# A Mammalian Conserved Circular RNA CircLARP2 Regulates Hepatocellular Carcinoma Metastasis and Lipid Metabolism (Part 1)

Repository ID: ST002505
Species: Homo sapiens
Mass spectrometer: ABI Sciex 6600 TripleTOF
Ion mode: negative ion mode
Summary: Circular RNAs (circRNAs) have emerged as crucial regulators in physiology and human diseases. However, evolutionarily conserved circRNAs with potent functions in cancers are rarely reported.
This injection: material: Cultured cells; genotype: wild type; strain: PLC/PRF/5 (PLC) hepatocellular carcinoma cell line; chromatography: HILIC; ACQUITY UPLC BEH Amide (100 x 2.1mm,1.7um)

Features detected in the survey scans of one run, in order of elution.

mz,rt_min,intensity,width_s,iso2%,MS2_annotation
666.060,0.33,2.7e4,3,16,
98.948,0.34,2.3e5,3,-,
100.946,0.34,6.1e4,3,-,
82.953,0.34,2.1e4,3,-,
489.275,0.35,3.3e4,3,6,
259.954,0.37,3.5e4,3,-,
187.007,0.38,3.9e4,4,-,
421.226,0.38,3.2e4,3,-,
265.147,0.39,4.2e5,4,3,
293.178,0.39,8.8e4,3,-,
465.301,0.39,7.8e4,3,-,
309.172,0.39,4.4e4,3,-,
337.204,0.39,2.6e4,3,-,
350.124,0.39,1.0e4,3,-,
473.280,0.40,1.7e5,4,-,
353.200,0.40,3.8e4,3,7,C16H33O6S-
371.058,0.40,2.2e4,3,-,C19H15O6S-
381.230,0.40,1.9e4,3,-,
353.046,0.40,1.0e4,5,-,
397.223,0.41,2.8e4,4,7,
183.004,0.41,9.9e3,4,-,
126.904,0.42,4.3e4,4,-,
339.197,0.43,5.9e5,3,4,
325.183,0.43,4.2e5,3,7,
297.150,0.43,3.1e4,6,-,
441.251,0.43,1.5e4,5,-,
485.280,0.43,1.1e4,4,-,
349.205,0.43,1.0e4,4,-,
311.166,0.44,3.5e5,3,-,C17H27O3S-
297.153,0.44,8.5e4,4,-,
565.346,0.45,4.0e5,3,-,
68.995,0.47,1.2e6,5,-,
112.985,0.47,8.8e5,5,-,
204.972,0.47,1.3e4,5,-,
154.973,0.47,1.1e4,5,-,
178.879,0.48,1.2e4,3,-,
236.095,0.49,2.2e4,5,-,
273.126,0.49,1.2e4,3,-,
205.160,0.49,1.1e4,3,-,
196.010,0.50,2.7e4,4,-,
242.173,0.50,2.3e4,2,-,C13H24NO3-
374.244,0.51,2.8e5,3,3,
223.027,0.51,1.1e4,3,-,
417.320,0.52,3.2e5,3,4,
393.278,0.52,3.4e4,3,-,
365.265,0.52,1.6e4,3,-,
277.181,0.52,1.2e4,5,-,
389.290,0.53,1.2e5,3,-,
195.139,0.53,7.1e4,3,-,
265.150,0.53,1.5e4,5,-,
82.954,0.54,1.4e5,4,-,
239.126,0.54,4.4e4,5,-,
84.951,0.54,4.4e4,4,-,
353.048,0.54,1.8e4,5,-,
138.019,0.54,1.0e4,3,-,
339.327,0.54,1.0e4,4,-,
207.012,0.54,9.9e3,3,-,
297.244,0.54,9.1e3,4,-,
283.265,0.56,2.1e6,4,1,
371.058,0.56,1.2e6,2,4,
337.313,0.56,4.8e4,4,-,
407.254,0.56,3.5e4,4,-,C20H40O6P-
255.232,0.57,1.6e6,3,1,
281.249,0.57,7.6e4,3,-,
180.034,0.57,4.6e4,2,-,
227.202,0.57,4.5e4,3,-,
279.231,0.57,3.5e4,2,-,
435.288,0.57,2.8e4,3,-,
199.173,0.57,2.7e4,5,-,
773.536,0.57,2.6e4,2,28,
408.260,0.57,2.5e4,3,-,
241.217,0.57,2.3e4,3,-,
294.183,0.57,2.3e4,6,-,
221.156,0.57,2.0e4,3,-,
110.976,0.57,1.4e4,3,-,
309.171,0.57,1.2e4,5,-,
121.028,0.57,9.6e3,3,-,
747.520,0.58,2.3e4,3,-,
746.512,0.59,2.7e4,3,-,
770.569,0.59,2.0e4,3,-,
844.606,0.59,1.4e4,4,-,
722.513,0.59,1.3e4,3,26,
766.536,0.59,1.2e4,3,-,
847.582,0.59,9.5e3,4,-,
157.123,0.60,1.9e5,5,-,
744.552,0.60,5.6e4,3,-,
818.591,0.60,4.0e4,4,-,
790.556,0.60,2.9e4,4,-,
742.538,0.60,2.8e4,4,-,
821.566,0.60,2.3e4,4,15,
793.537,0.60,1.7e4,3,-,
717.528,0.60,1.6e4,3,-,
816.571,0.60,1.4e4,5,-,C44H83NO10P-
764.527,0.60,1.2e4,3,-,
714.509,0.60,9.6e3,3,-,
764.556,0.65,2.6e4,3,-,
353.045,0.65,2.1e4,9,-,
761.579,0.65,1.8e4,3,-,
687.545,0.66,2.9e4,3,12,
61.988,0.68,9.1e5,8,-,
241.217,0.68,9.2e3,5,-,
255.233,0.69,3.6e5,6,2,
371.059,0.69,1.7e5,5,5,
456.034,0.69,1.1e4,4,-,
283.264,0.70,1.6e5,9,-,
180.033,0.70,5.1e4,6,6,C5H10NO4S-
227.202,0.70,1.8e4,5,-,
199.169,0.72,2.9e4,3,-,
277.181,0.73,1.5e4,3,-,
171.138,0.76,2.3e4,4,-,
239.127,0.78,1.0e4,11,-,
157.123,0.79,6.8e5,5,1,C9H17O2-
337.235,0.79,1.5e4,5,-,
143.107,0.83,1.8e4,9,-,
116.928,0.97,1.2e4,77,-,
293.175,0.98,1.2e5,6,2,
236.104,0.98,3.5e4,7,-,
221.154,0.98,1.7e4,6,-,
241.072,1.01,1.9e4,8,3,C12H9N4O2-
78.918,1.02,2.5e5,18,-,
80.916,1.12,2.4e5,19,-,
353.048,1.19,2.0e5,38,4,
101.060,1.26,2.8e4,14,-,
129.055,1.31,3.6e5,32,-,
281.100,1.31,1.5e4,15,-,
111.020,1.41,1.8e4,8,-,
166.051,1.48,1.3e4,27,-,C8H8NO3-
115.040,1.62,1.9e4,37,-,
134.047,1.64,4.2e4,11,-,
296.081,1.65,1.9e4,13,-,
168.066,1.71,2.1e4,29,-,C8H10NO3-
407.254,1.71,1.1e4,18,-,C20H40O6P-
148.040,1.71,9.6e3,68,-,
150.056,1.72,1.3e4,31,-,
242.176,1.91,2.4e4,11,2,
790.559,2.07,9.3e3,27,-,
121.029,2.10,3.2e4,21,-,
365.116,2.16,1.9e4,14,-,
158.061,2.19,4.3e4,58,-,
287.139,2.20,1.1e4,24,-,
192.049,2.23,1.3e4,15,-,C10H10NOS-
746.513,2.37,5.5e4,4,-,
770.570,2.38,6.0e4,4,-,C43H82NO8P [M-H]-
844.605,2.38,4.2e4,5,16,
722.513,2.38,2.5e4,5,21,C41H74NO7P [M-H]-
748.527,2.38,2.2e4,6,30,
818.589,2.40,9.9e4,6,11,
816.578,2.40,2.8e4,5,-,C44H83NO10P-
744.553,2.42,1.2e5,5,-,
764.524,2.42,1.7e4,6,-,
766.537,2.42,1.7e4,6,-,
742.539,2.43,3.6e4,9,-,
730.547,2.43,9.9e3,6,-,
716.521,2.44,6.5e4,5,8,
790.557,2.44,5.9e4,5,-,
738.507,2.44,9.1e3,6,-,C41H74NO8P [M-H]-
60.017,2.45,1.7e4,138,-,
165.055,2.47,1.8e4,24,-,
714.506,2.47,1.2e4,6,-,
192.048,2.56,1.6e4,7,5,C10H10NOS-
134.047,2.62,7.4e4,7,1,
243.062,2.65,4.1e4,10,2,
279.038,2.73,9.5e4,6,27,
236.092,2.76,3.2e4,9,2,
541.170,2.79,1.7e4,7,5,
302.065,2.80,3.8e5,8,27,
396.131,2.82,1.7e4,10,-,
225.024,2.83,1.6e4,8,-,
251.094,2.84,1.6e4,7,-,
202.108,2.91,1.6e4,18,-,C9H16NO4-
509.284,2.91,1.3e4,5,-,
687.543,2.92,2.0e5,4,7,
737.534,2.92,8.1e4,4,32,
345.149,2.92,2.6e4,7,7,
685.528,2.92,2.1e4,4,-,
673.529,2.93,1.2e4,4,-,
659.513,2.94,1.8e4,4,10,
157.036,3.01,1.0e5,7,1,Allantoin; C4H6N4O3 [M-H]-
204.066,3.01,4.5e4,9,-,
114.030,3.01,1.6e4,6,-,
162.041,3.04,6.8e4,14,-,Pterin; C6H5N5O [M-H]-
896.583,3.04,9.5e3,4,39,
506.323,3.09,3.7e4,4,-,
556.316,3.09,2.8e4,4,35,
436.281,3.12,4.3e4,4,3,C21H43NO6P-
307.112,3.12,1.2e4,5,-,
480.307,3.14,3.1e4,4,4,
134.894,3.14,2.1e4,35,-,
530.299,3.14,2.1e4,5,28,
524.276,3.17,1.8e4,4,16,
386.210,3.21,2.1e4,4,5,
321.093,3.21,1.6e4,6,-,
236.092,3.22,1.1e5,4,1,N-lactoyl-phenylalanine; C12H15NO4 [M-H]-
478.292,3.22,1.8e4,10,-,
237.094,3.22,9.9e3,4,-,
139.984,3.26,4.2e4,9,-,
883.532,3.27,2.1e5,3,-,
909.545,3.27,1.4e4,4,-,
911.566,3.27,1.3e4,4,-,
885.548,3.28,4.2e5,4,29,
871.536,3.28,1.2e4,3,-,
873.551,3.29,1.3e4,5,-,
857.519,3.30,5.8e4,4,-,
859.535,3.31,6.7e4,4,-,
861.548,3.32,1.8e5,4,11,
833.517,3.35,5.4e4,4,-,
835.533,3.36,3.2e4,4,11,
398.264,3.36,2.9e4,4,-,
206.081,3.36,1.7e4,4,-,N-acetylphenylalanine; C11H13NO3 [M-H]-
202.108,3.37,7.8e4,4,-,
275.103,3.38,4.3e4,4,-,
245.092,3.48,3.2e5,3,1,
203.082,3.49,1.5e4,3,-,
268.076,3.49,1.5e4,13,-,
411.105,3.50,9.5e3,4,38,
489.238,3.53,1.6e4,3,9,
267.072,3.56,2.3e5,11,-,
220.064,3.56,5.0e4,4,4,
172.098,3.60,1.1e4,4,-,
181.051,3.66,2.4e5,5,-,
359.076,3.66,1.3e4,3,5,
371.093,3.67,3.6e5,3,2,
181.049,3.67,2.6e5,5,-,
370.097,3.67,6.2e4,3,-,
163.040,3.67,2.8e4,4,-,
135.044,3.67,2.0e4,4,-,
405.062,3.67,1.7e4,3,-,
188.093,3.68,1.6e4,5,-,
564.249,3.71,3.4e4,3,7,
190.053,3.71,2.9e4,4,-,
252.086,3.75,6.8e5,4,1,N-Lactoyl-tyrosine (N-Lac-Tyr); C12H15NO5 [M-H]-
330.148,3.75,5.5e4,5,-,
208.098,3.75,9.7e3,4,-,
222.075,3.76,1.1e6,4,-,
180.066,3.76,1.0e5,4,-,
241.118,3.76,4.4e4,4,-,
178.087,3.76,2.4e4,4,-,
229.119,3.76,1.4e4,4,-,
166.018,3.76,1.3e4,3,-,
208.065,3.76,1.3e4,5,-,
169.061,3.76,1.2e4,4,-,
275.104,3.76,9.4e3,5,-,
203.048,3.77,1.4e4,5,11,C7H11N2O3S-
208.061,3.77,1.0e4,5,-,
198.954,3.78,1.1e4,2,-,
128.892,3.78,9.0e3,4,85,
218.103,3.80,8.7e4,3,-,C9H16NO5-
259.129,3.80,1.6e4,5,-,
247.075,3.80,1.5e4,3,-,
136.891,3.80,1.4e4,5,-,
61.989,3.80,1.2e4,17,-,
134.894,3.81,4.3e4,4,-,
249.077,3.83,2.6e4,4,-,
89.024,3.85,5.1e5,5,-,
187.041,3.85,4.8e5,5,-,
186.045,3.85,9.8e4,5,-,
189.034,3.87,1.5e5,5,-,
155.046,3.87,9.2e4,4,1,
143.046,3.87,2.0e4,5,-,
401.058,3.88,3.3e4,5,-,
160.061,3.88,2.0e4,5,-,
111.020,3.89,9.4e3,4,-,
249.079,3.93,4.0e4,4,2,
524.298,3.93,1.3e4,5,7,
248.084,3.93,9.6e3,4,-,
248.081,3.94,1.0e4,6,-,
522.283,3.95,1.4e4,6,-,LPS 18:1; C24H46NO9P [M-H]-
197.808,3.96,1.3e4,16,-,
195.810,3.96,1.0e4,16,-,
621.303,3.98,1.8e4,4,-,
623.318,3.98,1.4e4,4,22,
199.072,3.98,9.7e3,6,-,
233.059,3.99,2.2e4,4,-,C8H13N2O4S-
199.074,3.99,9.7e3,4,-,
220.065,4.02,6.2e4,4,-,C8H14NO4S-
619.288,4.02,2.0e4,4,-,
599.319,4.03,1.4e5,4,4,
236.075,4.03,1.8e4,6,-,
597.303,4.05,7.4e4,3,-,
217.009,4.09,1.8e4,3,-,
292.058,4.11,6.1e4,3,-,
310.113,4.11,3.3e4,5,-,
367.104,4.14,4.3e5,5,8,
385.161,4.14,1.6e5,5,4,
220.082,4.14,7.3e4,7,-,C8H14NO6-
351.130,4.14,1.5e4,4,-,
164.070,4.15,8.5e5,6,1,C9H10NO2-
147.045,4.15,1.0e5,5,-,
406.116,4.15,6.4e4,4,9,
203.081,4.16,2.1e5,5,1,
444.073,4.16,2.0e4,5,-,
424.172,4.16,1.1e4,4,-,
119.035,4.17,1.6e4,6,-,
140.034,4.17,1.3e4,6,-,
262.047,4.18,1.1e5,6,8,
301.057,4.18,2.4e4,7,11,
339.015,4.18,2.4e4,7,-,
457.999,4.18,1.2e4,11,23,
241.037,4.19,4.5e4,7,-,
333.121,4.20,2.4e5,4,-,
351.177,4.20,3.8e4,5,-,
372.130,4.20,3.1e4,4,-,
410.087,4.21,1.6e4,4,-,
130.087,4.22,1.2e6,6,1,
299.136,4.22,3.7e5,5,6,
566.166,4.22,2.0e4,4,26,
190.072,4.22,1.7e4,5,-,
497.086,4.22,1.2e4,3,-,
762.119,4.22,1.2e4,4,34,
529.070,4.22,1.1e4,4,26,
495.091,4.23,5.1e4,3,-,
593.068,4.23,4.0e4,5,35,
691.046,4.23,2.6e4,5,37,
664.146,4.23,1.7e4,5,42,
789.022,4.23,1.5e4,5,54,
228.064,4.25,4.2e5,6,7,
326.041,4.26,4.9e4,7,19,
424.016,4.27,1.2e5,7,22,
521.993,4.27,7.8e4,7,29,
815.925,4.27,2.1e4,7,58,
619.973,4.28,4.7e4,4,36,
717.949,4.28,3.7e4,6,49,
913.904,4.28,1.3e4,5,60,
352.943,4.29,6.4e5,5,-,
156.990,4.30,1.2e6,7,6,
450.919,4.30,2.8e5,5,28,
254.967,4.30,2.3e5,5,14,
646.875,4.30,1.1e5,5,37,
548.896,4.30,1.1e5,5,33,
354.942,4.30,1.1e5,5,8,
744.851,4.30,6.3e4,5,53,
940.803,4.30,1.8e4,5,-,
842.830,4.31,3.4e4,5,73,
1038.784,4.31,1.1e4,5,60,
495.089,4.37,1.5e4,2,-,
333.120,4.38,3.9e4,5,12,
566.161,4.38,1.9e4,3,-,
299.135,4.39,5.8e5,5,6,
637.239,4.39,3.9e4,3,-,
806.292,4.39,1.6e4,3,-,
639.237,4.39,1.3e4,2,-,
283.162,4.40,5.6e4,5,2,
468.187,4.40,1.6e4,3,-,
258.075,4.40,1.3e4,5,-,
130.087,4.41,1.8e6,6,-,
310.149,4.41,2.4e4,3,-,
89.025,4.41,1.0e4,9,-,
179.055,4.42,9.0e4,4,-,
351.176,4.43,2.7e5,6,-,
220.082,4.43,1.4e5,5,-,
352.177,4.43,4.1e4,5,-,
119.035,4.43,1.2e4,8,-,
315.094,4.43,9.1e3,6,-,
385.160,4.45,1.7e4,4,101,
310.117,4.45,1.2e4,4,-,
310.111,4.46,1.2e4,8,-,
146.045,4.47,1.0e5,5,-,C5H8NO4-
408.130,4.47,1.8e4,8,-,
367.133,4.49,3.8e4,4,-,
218.102,4.51,1.4e6,9,-,
449.157,4.51,3.5e4,7,-,
475.167,4.51,2.0e4,6,17,
459.194,4.51,1.2e4,5,6,C18H32N2NaO10-
348.109,4.51,1.1e4,6,-,
218.104,4.52,1.5e6,6,-,
199.036,4.52,2.1e4,8,-,
439.193,4.53,8.8e4,6,-,
437.212,4.53,5.2e4,4,-,C18H33N2O10-
88.040,4.53,2.9e4,8,-,
199.038,4.53,2.3e4,6,-,
146.081,4.53,1.9e4,8,-,
256.058,4.57,2.1e5,15,26,
160.061,4.57,1.7e5,6,1,
116.034,4.58,2.0e4,5,-,
217.117,4.58,9.3e3,5,-,
304.096,4.59,1.0e4,4,-,C11H18N3O5S-
335.051,4.60,1.8e4,8,-,
148.043,4.63,1.2e5,8,4,
369.131,4.63,9.4e4,8,-,
319.076,4.63,1.0e4,7,-,
61.988,4.68,1.7e4,11,-,
217.002,4.72,1.0e4,21,-,
128.035,4.73,2.1e5,7,1,
381.150,4.74,8.7e4,6,-,
359.086,4.75,2.6e5,3,7,
347.066,4.75,1.8e5,3,-,
343.111,4.75,3.7e4,3,-,
329.111,4.75,3.2e4,2,-,
331.094,4.75,3.2e4,2,-,
335.050,4.75,2.9e4,3,17,
349.066,4.75,1.7e4,3,-,
242.063,4.75,9.2e3,5,-,
160.061,4.76,7.9e4,3,-,
258.037,4.76,6.1e4,3,7,
246.019,4.76,2.0e4,5,-,
60.017,4.78,2.0e4,78,-,
453.991,4.78,1.1e4,4,-,
549.899,4.83,1.3e4,9,-,
156.990,4.84,1.1e6,10,6,
352.943,4.84,5.6e5,9,18,
